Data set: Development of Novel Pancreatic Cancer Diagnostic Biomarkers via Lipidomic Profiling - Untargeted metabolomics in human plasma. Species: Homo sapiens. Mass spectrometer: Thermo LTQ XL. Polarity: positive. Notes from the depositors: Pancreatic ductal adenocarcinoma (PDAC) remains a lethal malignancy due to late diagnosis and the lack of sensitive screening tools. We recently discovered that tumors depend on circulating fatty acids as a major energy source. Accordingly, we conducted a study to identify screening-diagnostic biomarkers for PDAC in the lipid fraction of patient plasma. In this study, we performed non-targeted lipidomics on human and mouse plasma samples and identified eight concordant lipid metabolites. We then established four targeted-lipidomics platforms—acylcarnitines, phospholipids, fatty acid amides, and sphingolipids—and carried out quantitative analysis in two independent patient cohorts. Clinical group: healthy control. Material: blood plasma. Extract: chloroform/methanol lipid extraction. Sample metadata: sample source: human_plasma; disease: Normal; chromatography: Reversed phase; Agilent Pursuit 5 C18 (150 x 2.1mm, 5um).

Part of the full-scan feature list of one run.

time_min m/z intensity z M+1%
12.25 157.067 3.1e5 - -
12.35 157.061 3.4e5 - -
12.47 369.349 1.0e6 - -
12.48 171.098 2.6e5 - -
12.77 687.566 2.7e5 - -
12.79 367.334 1.8e6 1 30
12.96 157.061 2.9e5 - -
12.97 413.264 2.6e5 - -
12.99 100.998 2.7e5 - -
13.07 260.192 2.4e5 - -
13.25 157.082 7.5e5 - -
13.26 413.264 2.9e5 - -
13.28 135.101 3.8e5 - -
13.36 533.524 1.8e6 1 32
13.39 122.125 4.3e5 - -
13.53 369.350 3.8e5 - -
13.69 280.161 2.7e5 - -
14.04 438.501 5.8e5 - -
14.14 157.080 6.6e5 - -
14.23 369.350 3.8e5 - -
14.36 157.061 3.0e5 - -
14.37 100.998 2.9e5 - -
14.51 157.061 3.1e5 - -
14.56 100.998 2.8e5 - -
14.65 279.158 2.0e6 - -
14.65 157.081 7.9e5 - -
14.65 209.051 7.9e5 - -
14.65 205.085 4.0e5 - -
14.66 391.282 4.3e5 - -
14.91 157.067 3.1e5 - -
14.94 149.022 4.8e5 - -
15.04 413.264 4.2e5 - -
15.11 122.125 3.7e5 - -
15.15 309.202 4.6e5 - -
15.15 157.067 3.4e5 - -
15.29 122.125 3.5e5 - -
15.34 90.976 3.1e5 - -
15.53 157.067 3.2e5 - -
15.62 157.061 3.4e5 - -
15.64 666.616 2.6e5 - -
15.71 157.061 3.3e5 - -
15.80 370.353 2.5e5 - -
15.81 157.061 3.0e5 - -
15.86 369.350 9.4e5 - -
15.86 157.067 3.6e5 - -
15.89 309.202 2.7e5 - -
15.90 205.085 2.8e5 - -
15.92 391.282 3.0e5 - -
15.94 561.555 3.5e5 - -
15.96 122.125 3.4e5 - -
15.96 90.976 3.4e5 - -
16.12 671.571 4.3e5 - -
16.13 157.061 3.8e5 - -
16.26 157.067 3.8e5 - -
16.29 309.202 4.6e5 - -
16.29 205.085 3.4e5 - -
16.30 282.174 3.2e5 - -
16.31 301.140 3.9e6 - -
16.31 391.282 3.7e5 - -
16.34 157.067 3.8e5 - -
16.49 302.143 6.8e5 - -
16.49 158.963 4.9e5 - -
16.49 90.976 4.2e5 - -
16.50 143.045 9.5e5 - -
16.54 100.998 3.8e5 - -
16.62 115.014 5.5e5 - -
16.65 413.264 4.6e5 - -
16.71 157.061 3.5e5 - -
16.71 122.125 3.3e5 - -
16.71 205.085 3.3e5 - -
16.84 205.085 3.3e5 - -
16.92 185.092 1.4e6 - -
16.92 157.067 4.1e5 - -
17.07 466.532 1.5e6 1 35
17.17 157.061 3.6e5 - -
17.33 195.035 4.9e5 - -
17.48 135.101 3.8e5 - -
17.52 362.924 5.5e5 - -
17.54 226.950 3.7e6 - -
17.54 158.963 3.1e6 - -
17.54 294.937 7.8e5 - -
17.55 83.046 3.1e6 - -
17.55 90.976 2.7e6 - -
17.60 157.082 1.1e6 - -
17.62 220.933 7.7e5 - -
17.63 152.946 8.6e5 - -
17.72 205.074 1.5e7 1 7
17.72 191.022 2.8e6 - -
17.72 258.997 1.2e6 - -
17.72 145.016 1.3e7 - -
17.72 129.039 4.1e6 - -
17.73 189.096 1.6e7 1 10
17.73 161.065 3.7e6 - -
17.73 177.043 1.6e6 - -
17.73 274.974 1.2e6 - -
17.81 191.022 9.2e5 - -
17.86 152.946 3.9e5 - -
18.19 185.116 3.2e5 - -
18.23 195.035 3.3e5 - -
18.24 199.168 4.1e5 - -
18.25 149.116 3.7e5 - -
18.52 316.308 8.0e5 - -
18.53 185.116 3.5e5 - -
18.54 121.122 3.0e7 - -
18.64 199.168 3.9e5 - -
18.81 199.168 4.2e5 - -
18.99 62.068 3.6e5 - -
19.11 185.116 3.7e5 - -
19.20 149.116 3.6e5 - -
19.24 62.067 3.5e5 - -
19.38 62.067 3.6e5 - -
19.46 149.116 3.9e5 - -
19.49 121.121 3.0e7 - -
19.73 185.116 4.1e5 - -
19.83 62.067 3.4e5 - -
19.85 149.022 3.9e5 - -
19.90 199.168 3.8e5 - -
